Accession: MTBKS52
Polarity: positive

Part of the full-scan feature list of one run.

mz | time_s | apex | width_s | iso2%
581.718 | 228 | 7.1e1 | 2 | -
681.076 | 228 | 5.4e1 | 4 | -
1794.356 | 228 | 4.8e1 | 4 | 98
600.116 | 228 | 2.7e1 | 5 | -
338.546 | 228 | 2.6e1 | 2 | -
318.036 | 228 | 2.0e1 | 2 | -
597.151 | 228 | 7.7e1 | 7 | -
608.104 | 228 | 7.5e1 | 4 | -
1764.423 | 228 | 3.8e1 | 3 | -
1193.299 | 228 | 3.4e1 | 3 | -
680.063 | 229 | 5.9e1 | 5 | -
607.610 | 229 | 5.7e1 | 7 | -
619.107 | 229 | 3.6e1 | 3 | -
461.104 | 229 | 3.0e1 | 6 | -
561.120 | 229 | 1.9e1 | 3 | -
1219.194 | 229 | 1.9e1 | 2 | -
609.606 | 229 | 2.1e1 | 5 | -
177.053 | 230 | 1.9e1 | 5 | -
727.205 | 230 | 7.0e1 | 2 | -
604.124 | 231 | 5.0e1 | 4 | -
583.840 | 231 | 4.9e1 | 4 | -
141.960 | 231 | 3.3e1 | 6 | -
582.676 | 231 | 5.8e1 | 4 | -
318.031 | 231 | 2.1e1 | 5 | -
634.061 | 232 | 6.7e1 | 7 | -
1163.315 | 232 | 5.8e1 | 3 | -
614.142 | 232 | 5.8e1 | 2 | -
1726.444 | 232 | 3.5e1 | 3 | -
600.109 | 232 | 3.5e1 | 3 | -
1199.226 | 233 | 6.1e1 | 3 | -
113.962 | 233 | 3.0e1 | 7 | -
1152.282 | 233 | 3.2e1 | 2 | -
128.955 | 233 | 2.1e1 | 7 | -
569.201 | 234 | 2.8e1 | 4 | -
757.194 | 235 | 5.9e1 | 3 | -
458.225 | 235 | 4.3e1 | 3 | -
385.132 | 235 | 4.3e1 | 5 | -
442.131 | 235 | 3.5e1 | 5 | -
434.273 | 235 | 3.2e1 | 4 | -
1243.301 | 236 | 7.5e1 | 3 | -
1831.470 | 236 | 6.2e1 | 2 | -
662.071 | 236 | 2.6e1 | 5 | -
412.210 | 236 | 1.8e1 | 3 | -
627.153 | 236 | 4.6e1 | 4 | -
649.115 | 236 | 3.9e1 | 3 | -
667.079 | 236 | 3.1e1 | 4 | -
447.092 | 237 | 3.2e1 | 3 | -
757.216 | 238 | 7.3e1 | 3 | -
186.958 | 238 | 2.1e1 | 11 | -
141.959 | 239 | 2.6e1 | 8 | -
175.151 | 240 | 6.3e1 | 3 | -
338.066 | 240 | 3.1e1 | 5 | -
130.967 | 241 | 4.0e1 | 17 | -
632.635 | 241 | 1.9e1 | 3 | -
411.194 | 242 | 7.9e1 | 3 | -
191.145 | 242 | 6.4e1 | 3 | -
416.227 | 242 | 4.7e1 | 3 | -
127.076 | 242 | 3.6e1 | 3 | -
155.071 | 242 | 2.2e1 | 3 | -
401.160 | 242 | 2.1e1 | 2 | -
618.065 | 243 | 4.6e1 | 4 | -
111.020 | 243 | 2.6e1 | 7 | -
619.075 | 243 | 5.5e1 | 2 | -
1185.223 | 243 | 4.7e1 | 2 | -
593.113 | 243 | 3.6e1 | 4 | -
445.109 | 244 | 5.7e1 | 3 | -
664.068 | 244 | 4.1e1 | 4 | -
1748.376 | 244 | 4.7e1 | 3 | -
1167.268 | 244 | 3.2e1 | 2 | -
1296.214 | 245 | 4.9e1 | 3 | -
959.144 | 245 | 4.3e1 | 2 | -
434.016 | 246 | 7.1e1 | 3 | -
787.225 | 246 | 5.6e1 | 3 | -
304.166 | 246 | 5.5e1 | 3 | -
700.124 | 246 | 2.6e1 | 3 | -
293.065 | 246 | 6.2e1 | 4 | -
361.052 | 246 | 6.1e1 | 4 | -
613.167 | 246 | 2.9e1 | 5 | -
322.174 | 247 | 7.9e1 | 2 | -
471.090 | 247 | 5.7e1 | 3 | -
841.101 | 247 | 3.2e1 | 2 | -
465.102 | 247 | 3.0e1 | 3 | -
329.069 | 247 | 2.3e1 | 2 | -
151.038 | 248 | 6.0e1 | 4 | -
375.126 | 248 | 6.2e1 | 3 | -
159.102 | 248 | 4.2e1 | 3 | -
447.091 | 248 | 3.5e1 | 3 | -
691.655 | 249 | 3.3e1 | 3 | -
603.103 | 249 | 4.7e1 | 6 | -
128.951 | 249 | 2.4e1 | 4 | -
691.640 | 249 | 2.2e1 | 4 | -
1182.218 | 250 | 6.7e1 | 3 | -
618.066 | 250 | 6.4e1 | 4 | -
610.262 | 250 | 5.8e1 | 5 | -
619.072 | 250 | 5.4e1 | 3 | -
592.106 | 250 | 5.3e1 | 2 | -
664.069 | 250 | 4.7e1 | 5 | -
1746.364 | 250 | 3.1e1 | 2 | -
310.040 | 250 | 2.0e1 | 5 | -
563.198 | 251 | 2.6e1 | 6 | -
186.961 | 251 | 1.9e1 | 9 | -
577.156 | 253 | 4.8e1 | 3 | -
619.083 | 253 | 2.9e1 | 3 | -
331.167 | 253 | 1.9e1 | 4 | -
598.164 | 253 | 4.9e1 | 4 | -
177.053 | 253 | 4.3e1 | 4 | -
656.177 | 253 | 2.1e1 | 4 | -
634.226 | 254 | 4.6e1 | 4 | -
757.217 | 254 | 4.2e1 | 6 | -
610.253 | 255 | 3.5e1 | 7 | -
128.953 | 255 | 3.0e1 | 4 | -
237.191 | 255 | 7.9e1 | 4 | -
113.967 | 255 | 3.3e1 | 5 | -
612.157 | 255 | 3.2e1 | 5 | -
168.065 | 255 | 2.9e1 | 3 | -
169.053 | 255 | 2.4e1 | 3 | -
235.551 | 256 | 2.0e1 | 2 | -
592.265 | 256 | 1.9e1 | 4 | -
738.068 | 257 | 2.0e1 | 4 | -
653.075 | 257 | 1.9e1 | 2 | -
633.120 | 258 | 4.8e1 | 4 | -
435.225 | 259 | 3.3e1 | 4 | -
536.215 | 259 | 3.7e1 | 4 | -
611.166 | 260 | 6.3e1 | 5 | -
577.151 | 260 | 3.7e1 | 4 | -
141.957 | 260 | 3.0e1 | 8 | -
128.951 | 261 | 3.6e1 | 7 | -
130.967 | 261 | 3.7e1 | 5 | -
741.205 | 262 | 6.9e1 | 3 | -
395.096 | 262 | 6.7e1 | 4 | -
186.956 | 262 | 2.0e1 | 5 | -
566.163 | 263 | 6.9e1 | 3 | -
536.223 | 263 | 4.2e1 | 3 | -
337.060 | 263 | 5.6e1 | 5 | -
426.027 | 263 | 2.6e1 | 4 | -
771.204 | 264 | 7.1e1 | 5 | -
755.182 | 264 | 6.6e1 | 3 | -
130.970 | 264 | 3.1e1 | 4 | -
1543.404 | 264 | 7.7e1 | 2 | -
623.123 | 265 | 4.2e1 | 3 | -
520.336 | 265 | 2.3e1 | 3 | -
612.171 | 265 | 2.2e1 | 11 | -
1273.326 | 265 | 2.2e1 | 3 | -
1574.411 | 265 | 7.8e1 | 3 | -
1271.332 | 265 | 6.5e1 | 3 | -
840.119 | 265 | 4.7e1 | 4 | -
820.187 | 265 | 4.2e1 | 4 | -
1433.367 | 265 | 4.1e1 | 3 | -
1304.269 | 265 | 3.1e1 | 2 | -
788.467 | 265 | 2.9e1 | 3 | -
842.125 | 265 | 2.3e1 | 4 | -
657.159 | 265 | 1.9e1 | 4 | -
785.193 | 266 | 7.0e1 | 4 | -
373.248 | 266 | 2.8e1 | 4 | -
835.190 | 266 | 2.1e1 | 4 | -
786.186 | 266 | 5.7e1 | 5 | -
177.056 | 267 | 2.0e1 | 9 | -
804.424 | 268 | 3.6e1 | 3 | -
209.083 | 268 | 2.6e1 | 5 | -
804.759 | 268 | 2.5e1 | 3 | -
737.077 | 269 | 6.8e1 | 4 | -
611.166 | 269 | 5.2e1 | 12 | -
113.966 | 269 | 4.7e1 | 4 | -
339.068 | 269 | 2.7e1 | 10 | -
580.166 | 269 | 2.3e1 | 4 | -
737.412 | 269 | 3.8e1 | 4 | -
249.112 | 269 | 3.1e1 | 3 | -
186.957 | 269 | 2.7e1 | 27 | -
497.220 | 270 | 3.2e1 | 3 | -
141.960 | 270 | 2.6e1 | 8 | -
594.155 | 270 | 2.5e1 | 5 | -
374.226 | 270 | 4.5e1 | 2 | -
736.733 | 270 | 4.5e1 | 4 | -
484.244 | 270 | 4.4e1 | 3 | -
403.157 | 270 | 2.8e1 | 3 | -
773.202 | 270 | 1.9e1 | 4 | -
536.226 | 271 | 4.0e1 | 3 | -
515.236 | 271 | 3.7e1 | 2 | -
682.135 | 272 | 5.7e1 | 3 | -
705.126 | 272 | 3.8e1 | 3 | -
332.213 | 272 | 5.1e1 | 4 | -
128.953 | 272 | 4.2e1 | 16 | -
415.104 | 273 | 3.4e1 | 4 | -
594.134 | 273 | 1.9e1 | 5 | -
158.962 | 274 | 8.0e1 | 48 | -
113.964 | 274 | 5.9e1 | 25 | -
497.226 | 274 | 2.8e1 | 4 | -
423.122 | 274 | 8.0e1 | 3 | -
772.028 | 274 | 3.1e1 | 4 | -
141.960 | 274 | 3.1e1 | 16 | -
789.212 | 276 | 3.5e1 | 4 | -
316.225 | 276 | 3.0e1 | 2 | -
462.269 | 276 | 2.1e1 | 3 | -
370.243 | 278 | 7.6e1 | 3 | -
163.131 | 278 | 3.7e1 | 3 | -
554.217 | 279 | 3.1e1 | 4 | -
356.230 | 279 | 2.8e1 | 4 | -
437.991 | 279 | 2.7e1 | 3 | -
137.061 | 279 | 5.2e1 | 3 | -
359.140 | 279 | 3.9e1 | 3 | -
565.161 | 279 | 2.9e1 | 8 | -
193.087 | 279 | 2.1e1 | 2 | -
358.140 | 280 | 8.1e1 | 4 | -
553.222 | 280 | 2.7e1 | 2 | -
609.176 | 281 | 6.8e1 | 2 | -
165.055 | 281 | 2.7e1 | 4 | -
545.195 | 281 | 6.1e1 | 3 | -
423.129 | 282 | 2.6e1 | 7 | -
318.184 | 282 | 2.4e1 | 4 | -
130.967 | 283 | 4.5e1 | 28 | -
589.191 | 283 | 4.1e1 | 5 | -
316.042 | 283 | 2.5e1 | 3 | -
557.161 | 284 | 6.0e1 | 4 | -
533.194 | 284 | 3.0e1 | 3 | -
287.056 | 284 | 3.0e1 | 4 | -
831.230 | 285 | 7.0e1 | 3 | -
437.989 | 285 | 2.7e1 | 4 | -
128.956 | 286 | 4.1e1 | 5 | -
344.253 | 286 | 3.1e1 | 4 | -
623.225 | 287 | 2.8e1 | 2 | -
787.204 | 288 | 3.9e1 | 5 | -
128.952 | 288 | 3.5e1 | 6 | -
596.168 | 289 | 4.6e1 | 9 | -
758.015 | 290 | 4.7e1 | 4 | -
147.046 | 290 | 5.4e1 | 4 | -
857.145 | 290 | 2.2e1 | 4 | -
375.004 | 290 | 2.0e1 | 2 | -
854.138 | 291 | 6.7e1 | 3 | -
833.209 | 291 | 4.6e1 | 4 | -
1624.385 | 291 | 4.4e1 | 3 | -
839.188 | 291 | 2.9e1 | 3 | -
827.669 | 291 | 2.7e1 | 3 | -
428.067 | 291 | 2.3e1 | 5 | -
944.136 | 291 | 1.9e1 | 3 | -
1602.445 | 291 | 5.7e1 | 2 | -
195.066 | 291 | 3.2e1 | 3 | -
817.213 | 291 | 2.6e1 | 3 | -
763.191 | 292 | 7.5e1 | 4 | -
1293.361 | 292 | 6.3e1 | 2 | -
815.197 | 292 | 4.1e1 | 3 | -
678.093 | 292 | 3.3e1 | 3 | -
1263.333 | 292 | 6.7e1 | 2 | -
1573.448 | 292 | 3.8e1 | 4 | -
782.663 | 292 | 2.2e1 | 4 | -
1595.345 | 293 | 7.9e1 | 4 | -
795.169 | 293 | 6.3e1 | 2 | -
1564.366 | 293 | 5.3e1 | 3 | -
809.155 | 293 | 4.3e1 | 4 | -
797.669 | 293 | 4.1e1 | 3 | -
770.207 | 293 | 6.8e1 | 4 | -
648.076 | 293 | 3.2e1 | 4 | -
786.196 | 293 | 2.4e1 | 5 | -
625.184 | 294 | 5.4e1 | 2 | -
649.079 | 294 | 3.9e1 | 3 | -
708.101 | 295 | 2.4e1 | 3 | -
463.122 | 296 | 7.0e1 | 3 | -
175.149 | 297 | 3.8e1 | 4 | -
712.249 | 297 | 2.8e1 | 3 | -
568.167 | 297 | 2.0e1 | 2 | -
579.165 | 298 | 5.1e1 | 4 | -
567.172 | 298 | 6.6e1 | 4 | -
330.171 | 298 | 2.9e1 | 4 | -
401.163 | 298 | 2.6e1 | 4 | -
373.127 | 298 | 2.0e1 | 4 | -
355.115 | 299 | 5.6e1 | 5 | -
596.165 | 299 | 3.8e1 | 7 | -
700.179 | 300 | 3.7e1 | 4 | -
515.173 | 301 | 7.7e1 | 4 | -
594.265 | 301 | 6.2e1 | 4 | -
510.230 | 301 | 5.0e1 | 4 | -
207.099 | 301 | 3.1e1 | 3 | -
189.091 | 301 | 2.8e1 | 4 | -
701.182 | 302 | 4.2e1 | 4 | -
189.095 | 302 | 3.0e1 | 3 | -
565.149 | 302 | 3.0e1 | 7 | -
738.120 | 302 | 2.2e1 | 3 | -
661.174 | 302 | 7.0e1 | 3 | -
209.153 | 302 | 4.0e1 | 3 | -
677.153 | 302 | 2.6e1 | 3 | -
596.269 | 302 | 2.3e1 | 6 | -
545.190 | 303 | 2.9e1 | 3 | -
561.165 | 303 | 2.7e1 | 3 | -
186.956 | 304 | 2.7e1 | 8 | -
307.102 | 306 | 6.0e1 | 4 | -
478.115 | 306 | 4.3e1 | 3 | -
163.059 | 306 | 3.3e1 | 3 | -
127.039 | 307 | 3.6e1 | 3 | -
145.049 | 307 | 3.6e1 | 4 | -
318.036 | 307 | 3.4e1 | 4 | -
838.399 | 307 | 3.0e1 | 4 | -
289.095 | 307 | 3.0e1 | 4 | -
839.077 | 308 | 3.4e1 | 4 | -
763.199 | 308 | 2.9e1 | 3 | -
789.212 | 308 | 1.9e1 | 4 | -
191.145 | 309 | 2.9e1 | 4 | -
799.172 | 311 | 7.8e1 | 4 | -
655.192 | 311 | 3.6e1 | 6 | -
607.179 | 311 | 2.2e1 | 4 | -
336.183 | 311 | 3.7e1 | 4 | -
141.964 | 312 | 2.7e1 | 6 | -
186.958 | 312 | 2.4e1 | 3 | -
433.109 | 313 | 7.5e1 | 3 | -
111.981 | 313 | 2.0e1 | 9 | -
801.235 | 314 | 6.3e1 | 3 | -
105.034 | 314 | 4.6e1 | 3 | -
123.043 | 314 | 3.5e1 | 3 | -
393.196 | 314 | 2.4e1 | 5 | -
786.207 | 314 | 2.3e1 | 4 | -
452.016 | 314 | 2.2e1 | 3 | -
401.158 | 315 | 4.3e1 | 4 | -
796.284 | 315 | 2.5e1 | 4 | -
891.184 | 316 | 4.7e1 | 3 | -
875.193 | 316 | 2.8e1 | 4 | -
881.171 | 316 | 2.7e1 | 3 | -
149.026 | 316 | 2.6e1 | 4 | -
830.194 | 317 | 6.1e1 | 4 | -
1530.318 | 318 | 6.5e1 | 3 | -
1531.299 | 318 | 5.7e1 | 4 | -
1241.383 | 318 | 4.3e1 | 3 | -
1499.370 | 318 | 3.3e1 | 3 | -
731.251 | 318 | 2.4e1 | 6 | -
1023.203 | 318 | 2.2e1 | 3 | -
1533.315 | 318 | 2.2e1 | 3 | -
522.243 | 318 | 6.4e1 | 4 | -
1009.217 | 318 | 3.0e1 | 4 | -
588.079 | 319 | 7.1e1 | 5 | -
771.224 | 319 | 6.6e1 | 6 | -
592.053 | 319 | 6.5e1 | 5 | -
522.250 | 319 | 5.3e1 | 6 | -
525.120 | 319 | 4.7e1 | 6 | -
565.162 | 319 | 3.2e1 | 2 | -
956.252 | 319 | 4.2e1 | 4 | -
330.074 | 319 | 2.5e1 | 4 | -
845.213 | 320 | 5.9e1 | 3 | -
799.178 | 320 | 3.7e1 | 3 | -
351.073 | 321 | 4.5e1 | 3 | -
195.140 | 322 | 5.9e1 | 3 | -
149.133 | 322 | 2.5e1 | 4 | -
835.264 | 324 | 5.6e1 | 4 | -
867.269 | 325 | 2.3e1 | 5 | -
520.234 | 325 | 5.3e1 | 7 | -
347.077 | 326 | 2.1e1 | 5 | -
775.213 | 326 | 4.6e1 | 3 | -
261.076 | 326 | 3.1e1 | 3 | -
186.959 | 327 | 2.6e1 | 15 | -
130.967 | 328 | 5.3e1 | 89 | -
113.964 | 328 | 5.2e1 | 19 | -
491.117 | 328 | 4.5e1 | 8 | -
392.249 | 328 | 2.5e1 | 4 | -
803.279 | 329 | 2.7e1 | 4 | -
175.149 | 329 | 4.4e1 | 4 | -
660.196 | 329 | 3.1e1 | 4 | -
509.147 | 330 | 3.0e1 | 4 | -
141.959 | 331 | 3.3e1 | 22 | -
740.243 | 331 | 2.3e1 | 3 | -
776.205 | 331 | 2.1e1 | 2 | -
773.252 | 331 | 5.2e1 | 5 | -
772.222 | 331 | 3.5e1 | 4 | -
790.144 | 331 | 3.2e1 | 4 | -
963.275 | 331 | 2.8e1 | 4 | -
774.272 | 331 | 2.2e1 | 4 | -
711.185 | 332 | 6.7e1 | 4 | -
671.199 | 332 | 5.7e1 | 4 | -
712.201 | 332 | 2.8e1 | 4 | -
768.276 | 332 | 1.9e1 | 4 | -
714.213 | 332 | 3.5e1 | 3 | -
782.292 | 332 | 2.2e1 | 3 | -
701.207 | 332 | 1.9e1 | 3 | -
716.200 | 333 | 2.2e1 | 5 | -
557.164 | 334 | 7.7e1 | 4 | -
835.264 | 334 | 5.6e1 | 4 | -
299.239 | 334 | 2.0e1 | 2 | -
141.961 | 335 | 3.3e1 | 9 | -
431.166 | 337 | 2.4e1 | 4 | -
743.241 | 337 | 3.0e1 | 5 | -
742.230 | 337 | 2.5e1 | 3 | -
599.305 | 339 | 7.8e1 | 4 | -
766.295 | 340 | 2.3e1 | 4 | -
429.110 | 340 | 3.1e1 | 3 | -
743.254 | 341 | 3.9e1 | 3 | -
419.151 | 341 | 2.6e1 | 4 | -
437.155 | 341 | 2.5e1 | 3 | -
589.149 | 341 | 2.6e1 | 3 | -
741.211 | 342 | 3.8e1 | 5 | -
186.961 | 342 | 3.0e1 | 13 | -
671.191 | 343 | 2.0e1 | 4 | -
711.191 | 343 | 6.5e1 | 4 | -
141.958 | 343 | 3.0e1 | 5 | -
768.298 | 343 | 2.2e1 | 2 | -
456.240 | 345 | 2.5e1 | 4 | -
213.149 | 347 | 6.1e1 | 4 | -
271.187 | 348 | 2.3e1 | 3 | -
635.293 | 348 | 2.0e1 | 4 | -
141.960 | 350 | 3.7e1 | 32 | -
154.993 | 350 | 2.0e1 | 7 | -
759.211 | 351 | 7.3e1 | 3 | -
113.964 | 351 | 6.1e1 | 91 | -
227.029 | 352 | 2.3e1 | 4 | -
233.986 | 353 | 2.3e1 | 4 | -
121.029 | 354 | 4.1e1 | 3 | -
